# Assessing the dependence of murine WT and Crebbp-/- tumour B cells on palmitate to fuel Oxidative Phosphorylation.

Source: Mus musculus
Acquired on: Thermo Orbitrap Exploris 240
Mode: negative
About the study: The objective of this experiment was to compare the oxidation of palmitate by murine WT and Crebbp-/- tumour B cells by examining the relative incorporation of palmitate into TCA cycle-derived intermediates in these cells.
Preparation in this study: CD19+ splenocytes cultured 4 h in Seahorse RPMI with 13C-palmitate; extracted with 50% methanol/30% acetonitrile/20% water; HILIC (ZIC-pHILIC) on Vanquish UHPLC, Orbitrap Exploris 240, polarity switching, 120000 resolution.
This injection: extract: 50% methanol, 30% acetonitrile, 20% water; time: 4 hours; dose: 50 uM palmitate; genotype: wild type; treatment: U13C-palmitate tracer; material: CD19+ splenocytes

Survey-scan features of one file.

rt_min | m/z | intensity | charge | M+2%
6.75 | 209.934 | 6.9e5 | 1 | 36
6.75 | 232.925 | 6.7e5 | - | -
6.75 | 237.124 | 6.5e5 | 1 | -
6.75 | 197.808 | 6.1e5 | - | -
6.75 | 134.895 | 4.5e5 | - | -
6.75 | 195.811 | 4.1e5 | - | -
6.75 | 135.030 | 3.1e5 | - | -
6.75 | 226.012 | 2.8e5 | - | -
6.75 | 287.912 | 2.8e5 | - | -
6.75 | 199.805 | 2.8e5 | - | -
6.75 | 515.104 | 2.8e5 | - | -
6.75 | 517.100 | 2.3e5 | - | -
6.75 | 361.974 | 2.1e5 | - | -
6.75 | 212.928 | 1.9e5 | - | -
6.75 | 130.957 | 1.8e5 | - | -
6.75 | 136.892 | 1.6e5 | - | -
6.75 | 364.889 | 1.4e5 | - | -
6.75 | 289.909 | 1.2e5 | - | -
6.75 | 226.108 | 1.1e5 | - | -
6.75 | 162.839 | 1.1e5 | - | -
6.75 | 233.924 | 1.0e5 | - | -
6.75 | 167.021 | 1.0e5 | - | -
6.75 | 215.092 | 9.7e4 | - | -
6.75 | 306.077 | 8.6e4 | - | -
6.75 | 273.101 | 8.3e4 | - | -
6.75 | 201.802 | 8.2e4 | - | -
6.75 | 132.954 | 8.0e4 | - | -
6.75 | 290.906 | 7.9e4 | - | -
6.75 | 293.176 | 7.4e4 | - | -
6.75 | 234.921 | 6.8e4 | - | -
6.75 | 728.188 | 6.0e4 | - | -
6.75 | 135.895 | 5.9e4 | - | -
6.75 | 366.886 | 5.9e4 | - | -
6.75 | 244.119 | 5.8e4 | - | -
6.75 | 164.035 | 5.6e4 | - | -
6.75 | 633.018 | 5.5e4 | - | -
6.75 | 577.056 | 4.9e4 | - | -
6.75 | 140.035 | 4.8e4 | - | -
6.75 | 206.031 | 4.5e4 | - | -
6.75 | 204.051 | 4.3e4 | - | -
6.75 | 152.884 | 4.3e4 | - | -
6.75 | 156.030 | 4.1e4 | - | -
6.75 | 239.093 | 3.9e4 | - | -
6.75 | 329.153 | 3.7e4 | - | -
6.76 | 417.180 | 4.6e5 | 1 | 40
6.76 | 238.108 | 2.3e5 | - | -
6.76 | 184.062 | 2.1e5 | - | -
6.76 | 215.056 | 1.8e5 | - | -
6.76 | 173.046 | 1.5e5 | - | -
6.76 | 268.901 | 1.3e5 | - | -
6.76 | 111.009 | 1.3e5 | - | -
6.76 | 201.077 | 1.2e5 | - | -
6.76 | 294.993 | 1.2e5 | - | -
6.76 | 668.233 | 1.2e5 | 1 | 39
6.76 | 575.059 | 1.1e5 | - | -
6.76 | 132.868 | 9.9e4 | - | -
6.76 | 242.103 | 9.5e4 | - | -
6.76 | 243.087 | 8.5e4 | - | -
6.76 | 328.169 | 8.1e4 | - | -
6.76 | 244.023 | 7.6e4 | - | -
6.76 | 199.061 | 6.4e4 | - | -
6.76 | 386.182 | 6.1e4 | - | -
6.76 | 726.192 | 5.6e4 | - | -
6.76 | 103.040 | 5.2e4 | - | -
6.76 | 423.927 | 4.9e4 | - | -
6.76 | 175.061 | 4.4e4 | - | -
6.76 | 144.067 | 4.2e4 | - | -
6.76 | 201.113 | 4.0e4 | - | -
6.76 | 241.144 | 3.7e4 | - | -
6.76 | 169.123 | 3.7e4 | - | -
6.78 | 285.045 | 5.2e5 | - | -
6.78 | 457.145 | 4.2e5 | 1 | -
6.78 | 173.009 | 2.5e5 | - | -
6.78 | 284.049 | 1.3e5 | - | -
6.78 | 229.072 | 1.2e5 | - | -
6.78 | 210.983 | 1.1e5 | - | -
6.78 | 165.058 | 1.1e5 | - | -
6.78 | 310.130 | 1.0e5 | - | -
6.78 | 173.082 | 9.7e4 | - | -
6.78 | 456.131 | 8.7e4 | - | -
6.78 | 173.829 | 6.9e4 | - | -
6.78 | 303.002 | 6.7e4 | - | -
6.78 | 190.036 | 6.3e4 | - | -
6.78 | 189.077 | 6.3e4 | - | -
6.78 | 216.088 | 6.0e4 | - | -
6.78 | 422.159 | 6.0e4 | - | -
6.78 | 179.035 | 5.4e4 | - | -
6.78 | 542.007 | 5.1e4 | - | -
6.78 | 311.114 | 5.0e4 | - | -
6.78 | 372.971 | 4.8e4 | - | -
6.78 | 189.004 | 4.8e4 | - | -
6.78 | 181.062 | 4.3e4 | - | -
6.78 | 169.051 | 4.3e4 | - | -
6.78 | 240.088 | 4.0e4 | - | -
6.79 | 99.009 | 2.6e5 | - | -
6.79 | 140.072 | 1.6e5 | - | -
6.79 | 363.023 | 1.3e5 | - | -
6.79 | 126.905 | 1.2e5 | - | -
6.79 | 307.067 | 1.1e5 | - | -
6.79 | 228.009 | 1.0e5 | - | -
6.79 | 82.954 | 5.1e4 | - | -
6.79 | 197.082 | 4.6e4 | - | -
6.79 | 254.103 | 4.4e4 | - | -
6.79 | 158.046 | 3.8e4 | - | -
6.79 | 362.026 | 3.7e4 | - | -
6.81 | 167.837 | 3.4e5 | - | -
6.81 | 169.834 | 3.1e5 | - | -
6.81 | 170.833 | 2.1e5 | - | -
6.81 | 171.832 | 1.3e5 | - | -
6.81 | 168.836 | 1.2e5 | - | -
6.81 | 371.137 | 6.0e4 | - | -
6.81 | 74.962 | 5.8e4 | - | -
6.81 | 134.865 | 5.8e4 | - | -
6.81 | 182.075 | 5.5e4 | - | -
6.81 | 185.112 | 4.5e4 | - | -
6.81 | 223.109 | 3.6e4 | - | -
6.82 | 98.025 | 5.0e5 | 1 | -
6.82 | 172.830 | 1.2e5 | - | -
6.82 | 479.127 | 4.7e4 | - | -
6.82 | 142.999 | 4.3e4 | - | -
6.82 | 227.004 | 3.8e4 | - | -
6.82 | 172.832 | 3.7e4 | - | -
6.82 | 115.007 | 3.6e4 | - | -
6.84 | 224.013 | 3.3e5 | - | -
6.84 | 281.972 | 3.8e4 | - | -
6.84 | 239.030 | 3.7e4 | - | -
6.86 | 171.832 | 1.1e5 | - | -
6.87 | 435.101 | 6.8e4 | - | -
6.87 | 264.005 | 6.0e4 | - | -
6.87 | 174.829 | 5.0e4 | - | -
6.93 | 136.892 | 2.5e5 | - | -
6.93 | 272.883 | 7.0e4 | - | -
6.95 | 194.906 | 3.9e5 | - | -
6.95 | 166.050 | 5.7e4 | - | -
6.95 | 122.968 | 4.9e4 | - | -
6.96 | 240.022 | 7.8e4 | - | -
6.96 | 302.055 | 5.8e4 | - | -
6.96 | 527.133 | 5.2e4 | - | -
6.96 | 156.943 | 4.9e4 | - | -
6.98 | 377.142 | 5.7e5 | 1 | 9
6.98 | 206.047 | 5.2e5 | - | -
6.98 | 343.063 | 1.5e5 | - | -
6.98 | 632.256 | 1.1e5 | 1 | -
6.98 | 298.914 | 6.7e4 | - | -
6.98 | 305.994 | 6.6e4 | - | -
6.98 | 392.160 | 6.5e4 | - | -
6.98 | 491.991 | 5.5e4 | - | -
6.98 | 351.177 | 5.1e4 | - | -
6.98 | 220.936 | 4.6e4 | - | -
6.98 | 282.995 | 4.5e4 | - | -
6.98 | 392.032 | 4.3e4 | - | -
6.99 | 154.947 | 2.6e5 | - | -
6.99 | 355.098 | 2.6e5 | - | -
6.99 | 312.011 | 1.0e5 | - | -
6.99 | 470.009 | 1.0e5 | 1 | -
6.99 | 174.955 | 9.7e4 | - | -
6.99 | 266.038 | 6.5e4 | - | -
6.99 | 203.054 | 6.1e4 | - | -
6.99 | 167.054 | 5.9e4 | - | -
6.99 | 380.186 | 4.0e4 | - | -
6.99 | 80.012 | 4.0e4 | - | -
6.99 | 266.011 | 4.0e4 | - | -
7.01 | 134.895 | 6.5e5 | - | -
7.01 | 169.834 | 1.7e5 | - | -
7.01 | 410.042 | 8.5e4 | - | -
7.01 | 194.940 | 4.5e4 | - | -
7.01 | 292.891 | 4.1e4 | - | -
7.01 | 411.090 | 4.0e4 | - | -
7.01 | 213.113 | 3.9e4 | - | -
7.01 | 313.931 | 3.9e4 | - | -
7.03 | 167.058 | 4.0e5 | 1 | -
7.03 | 381.203 | 1.2e5 | 1 | -
7.03 | 310.902 | 5.8e4 | - | -
7.03 | 170.102 | 5.2e4 | - | -
7.03 | 505.151 | 4.8e4 | - | -
7.03 | 222.915 | 4.0e4 | - | -
7.03 | 377.983 | 3.7e4 | - | -
7.04 | 250.037 | 1.9e5 | - | -
7.04 | 173.957 | 1.6e5 | - | -
7.04 | 421.168 | 1.3e5 | - | -
7.04 | 272.019 | 1.2e5 | - | -
7.04 | 290.029 | 9.0e4 | - | -
7.04 | 235.954 | 7.3e4 | - | -
7.04 | 288.058 | 7.1e4 | - | -
7.04 | 166.051 | 6.0e4 | - | -
7.04 | 399.124 | 5.7e4 | - | -
7.04 | 395.090 | 5.5e4 | - | -
7.04 | 166.059 | 4.8e4 | - | -
7.04 | 188.939 | 4.4e4 | - | -
7.04 | 356.101 | 3.9e4 | - | -
7.06 | 168.050 | 3.2e5 | - | -
7.06 | 195.906 | 5.3e4 | - | -
7.07 | 166.058 | 5.5e4 | - | -
7.07 | 95.976 | 3.9e4 | - | -
7.09 | 129.019 | 7.0e5 | - | -
7.09 | 366.035 | 5.8e4 | - | -
7.10 | 135.971 | 1.3e5 | - | -
7.10 | 275.054 | 8.6e4 | - | -
7.10 | 328.925 | 4.2e4 | - | -
7.12 | 106.041 | 1.7e5 | - | -
7.12 | 308.057 | 1.2e5 | - | -
7.12 | 241.072 | 4.6e4 | - | -
7.14 | 165.019 | 5.4e5 | 1 | -
7.14 | 195.051 | 2.0e5 | - | -
7.14 | 94.066 | 9.6e4 | - | -
7.14 | 369.121 | 5.2e4 | - | -
7.17 | 308.099 | 9.6e4 | - | -
7.18 | 292.016 | 2.4e5 | - | -
7.18 | 310.078 | 1.5e5 | - | -
7.18 | 329.139 | 9.4e4 | - | -
7.18 | 239.115 | 7.4e4 | - | -
7.18 | 211.001 | 5.1e4 | - | -
7.18 | 200.054 | 4.9e4 | - | -
7.18 | 270.102 | 4.1e4 | - | -
7.18 | 127.051 | 3.6e4 | - | -
7.18 | 174.077 | 3.6e4 | - | -
7.20 | 601.232 | 2.0e5 | 1 | -
7.20 | 307.095 | 8.9e4 | - | -
7.20 | 292.067 | 6.9e4 | - | -
7.20 | 72.009 | 6.8e4 | - | -
7.20 | 260.980 | 3.9e4 | - | -
7.20 | 412.126 | 3.9e4 | - | -
7.21 | 116.929 | 2.0e5 | - | -
7.21 | 418.172 | 6.1e4 | - | -
7.21 | 189.140 | 4.4e4 | - | -
7.21 | 317.000 | 4.3e4 | - | -
7.23 | 124.007 | 3.0e5 | - | -
7.23 | 242.052 | 2.7e5 | - | -
7.23 | 119.035 | 2.6e5 | - | -
7.23 | 360.011 | 1.1e5 | - | -
7.23 | 153.017 | 5.9e4 | - | -
7.23 | 368.100 | 4.4e4 | - | -
7.23 | 78.919 | 4.2e4 | - | -
7.23 | 572.095 | 3.9e4 | - | -
7.23 | 112.988 | 3.6e4 | - | -
7.24 | 349.161 | 6.2e5 | 1 | -
7.24 | 390.144 | 6.0e5 | 1 | -
7.24 | 361.007 | 4.3e5 | - | -
7.24 | 283.030 | 3.3e5 | - | -
7.24 | 248.057 | 2.0e5 | - | -
7.24 | 300.112 | 1.6e5 | - | -
7.24 | 463.093 | 1.6e5 | - | -
7.24 | 417.188 | 1.5e5 | - | -
7.24 | 141.017 | 1.2e5 | - | -
7.24 | 165.058 | 1.1e5 | - | -
7.24 | 623.214 | 1.1e5 | 1 | -
7.24 | 330.123 | 9.0e4 | - | -
7.24 | 353.072 | 8.2e4 | - | -
7.24 | 298.990 | 7.9e4 | - | -
7.24 | 371.083 | 5.1e4 | - | -
7.24 | 352.105 | 4.3e4 | - | -
7.24 | 454.240 | 3.7e4 | - | -
7.26 | 71.014 | 6.4e5 | - | -
7.26 | 147.030 | 6.0e5 | - | -
7.26 | 101.024 | 5.9e5 | 1 | -
7.26 | 113.024 | 4.7e5 | 1 | -
7.26 | 149.046 | 1.2e5 | - | -
7.26 | 282.033 | 8.9e4 | - | -
7.26 | 260.057 | 8.4e4 | - | -
7.26 | 438.984 | 7.6e4 | - | -
7.26 | 494.118 | 7.5e4 | - | -
7.26 | 592.189 | 6.6e4 | - | -
7.26 | 95.014 | 5.8e4 | - | -
7.26 | 381.101 | 5.7e4 | - | -
7.26 | 274.177 | 4.7e4 | - | -
7.26 | 239.023 | 4.6e4 | - | -
7.26 | 462.097 | 4.6e4 | - | -
7.26 | 162.049 | 4.3e4 | - | -
7.26 | 210.081 | 4.0e4 | - | -
7.27 | 129.019 | 7.3e5 | - | -
7.27 | 277.033 | 1.0e5 | - | -
7.27 | 83.014 | 8.4e4 | - | -
7.27 | 293.010 | 5.1e4 | - | -
7.27 | 205.053 | 4.2e4 | - | -
7.27 | 125.024 | 4.1e4 | - | -
7.29 | 143.035 | 2.9e5 | - | -
7.29 | 139.007 | 2.8e5 | - | -
7.29 | 209.030 | 2.5e5 | - | -
7.29 | 80.917 | 4.6e4 | - | -
7.29 | 286.010 | 4.4e4 | - | -
7.29 | 541.070 | 4.2e4 | - | -
7.31 | 73.030 | 5.4e5 | - | -
7.31 | 313.051 | 2.8e5 | - | -
7.31 | 375.950 | 2.3e5 | 1 | -
7.31 | 546.183 | 1.4e5 | - | -
7.31 | 537.141 | 1.1e5 | - | -
7.31 | 547.169 | 8.0e4 | - | -
7.31 | 258.982 | 4.7e4 | - | -
7.31 | 362.007 | 4.2e4 | - | -
7.32 | 572.080 | 5.8e5 | 1 | 5
7.32 | 254.015 | 1.9e5 | - | -
7.32 | 206.010 | 1.8e5 | - | -
7.32 | 218.010 | 1.1e5 | - | -
7.32 | 298.972 | 9.2e4 | - | -
7.32 | 693.180 | 7.7e4 | - | -
7.32 | 326.053 | 6.3e4 | - | -
7.32 | 364.092 | 4.3e4 | - | -
7.34 | 482.092 | 2.9e5 | 1 | -
7.34 | 607.107 | 2.2e5 | 1 | -
7.34 | 382.048 | 1.8e5 | - | -
7.34 | 418.000 | 1.5e5 | - | -
7.34 | 671.198 | 9.4e4 | - | -
7.34 | 629.089 | 8.5e4 | - | -
7.34 | 299.969 | 7.4e4 | - | -
7.34 | 310.997 | 5.9e4 | - | -
7.34 | 697.095 | 5.6e4 | - | -
7.34 | 419.957 | 4.2e4 | - | -
7.34 | 221.984 | 3.9e4 | - | -
7.34 | 403.556 | 3.9e4 | - | -
7.34 | 818.194 | 3.8e4 | - | -
7.35 | 585.125 | 4.8e5 | 1 | 20
7.35 | 460.110 | 2.2e5 | 1 | -
7.35 | 486.022 | 1.6e5 | - | -
7.35 | 732.122 | 1.2e5 | - | -
7.35 | 304.980 | 7.4e4 | - | -
7.35 | 796.212 | 7.4e4 | - | -
7.35 | 506.218 | 6.4e4 | - | -
7.35 | 285.536 | 6.2e4 | - | -
7.35 | 485.025 | 4.7e4 | - | -
7.35 | 479.924 | 4.6e4 | - | -
7.37 | 130.051 | 3.3e5 | - | -
7.37 | 710.139 | 3.1e5 | 1 | 25
7.37 | 668.031 | 8.3e4 | - | -
7.37 | 401.946 | 6.6e4 | - | -
7.37 | 407.048 | 4.1e4 | - | -
7.37 | 808.118 | 4.0e4 | - | -
7.38 | 408.044 | 1.4e5 | - | -
7.38 | 648.044 | 7.9e4 | - | -
7.38 | 836.156 | 7.7e4 | - | -
7.38 | 522.037 | 5.6e4 | - | -
7.38 | 502.050 | 5.2e4 | - | -
7.38 | 662.012 | 4.9e4 | - | -
7.38 | 254.034 | 4.2e4 | - | -
7.40 | 165.058 | 1.0e5 | - | -
7.40 | 298.024 | 9.1e4 | - | -
7.40 | 793.116 | 6.9e4 | - | -
7.40 | 298.046 | 4.7e4 | - | -
7.40 | 855.126 | 4.4e4 | - | -
7.41 | 854.625 | 1.3e5 | - | -
7.41 | 885.086 | 1.1e5 | 2 | -
7.41 | 822.579 | 4.5e4 | - | -
7.41 | 787.029 | 4.4e4 | - | -
7.43 | 79.957 | 3.9e5 | - | -
7.43 | 125.007 | 2.8e5 | - | -
7.43 | 811.588 | 1.9e5 | 2 | -
7.43 | 374.037 | 1.6e5 | - | -
7.43 | 896.078 | 1.3e5 | 1 | -
7.43 | 875.595 | 1.1e5 | - | -
7.43 | 250.021 | 8.1e4 | - | -
7.43 | 83.232 | 4.8e4 | - | -
7.43 | 367.111 | 4.5e4 | - | -
7.44 | 316.034 | 4.9e5 | 1 | -
7.44 | 130.051 | 4.9e5 | 1 | -
7.44 | 771.063 | 2.6e5 | 1 | 33
7.44 | 874.596 | 1.1e5 | - | -
7.44 | 792.117 | 8.1e4 | - | -
7.44 | 753.073 | 3.8e4 | - | -
7.46 | 73.030 | 5.5e5 | - | -
7.46 | 300.040 | 3.3e5 | 1 | -
7.46 | 149.108 | 2.5e5 | - | -
7.46 | 379.069 | 6.6e4 | - | -
7.46 | 837.150 | 6.4e4 | - | -
7.46 | 278.981 | 6.1e4 | - | -
7.47 | 646.048 | 3.0e5 | 1 | -
7.47 | 200.119 | 2.8e5 | - | -
7.47 | 835.154 | 2.5e5 | - | -
7.47 | 132.868 | 1.2e5 | - | -
7.47 | 523.029 | 1.0e5 | - | -
7.47 | 855.623 | 6.2e4 | - | -
7.47 | 793.045 | 5.6e4 | - | -
7.47 | 208.986 | 4.4e4 | - | -
7.47 | 189.132 | 3.8e4 | - | -
7.49 | 521.033 | 5.3e5 | - | -
7.49 | 536.997 | 7.7e4 | - | -
7.49 | 328.983 | 3.8e4 | - | -
7.49 | 166.041 | 3.7e4 | - | -
7.51 | 174.017 | 3.8e5 | 1 | -
7.51 | 366.109 | 2.5e5 | - | -
7.51 | 363.074 | 1.4e5 | - | -
7.51 | 543.015 | 1.3e5 | - | -
7.51 | 125.004 | 1.2e5 | - | -
7.51 | 857.137 | 1.1e5 | - | -
7.51 | 558.979 | 5.6e4 | - | -
7.51 | 472.014 | 3.8e4 | - | -
7.52 | 318.096 | 1.8e5 | - | -
7.52 | 171.006 | 1.4e5 | - | -
7.52 | 411.984 | 1.3e5 | - | -
7.52 | 732.122 | 1.3e5 | 1 | -
7.52 | 492.120 | 1.1e5 | - | -
7.52 | 286.978 | 1.1e5 | - | -
7.52 | 396.019 | 1.0e5 | - | -
7.52 | 310.114 | 6.4e4 | - | -
7.52 | 630.121 | 4.7e4 | - | -
7.54 | 101.024 | 4.5e5 | - | -
7.54 | 607.107 | 2.2e5 | 1 | 16
7.54 | 418.001 | 1.6e5 | - | -
7.54 | 381.110 | 1.0e5 | - | -
7.54 | 505.106 | 5.6e4 | - | -
7.54 | 451.976 | 4.1e4 | - | -
7.54 | 818.195 | 4.1e4 | - | -
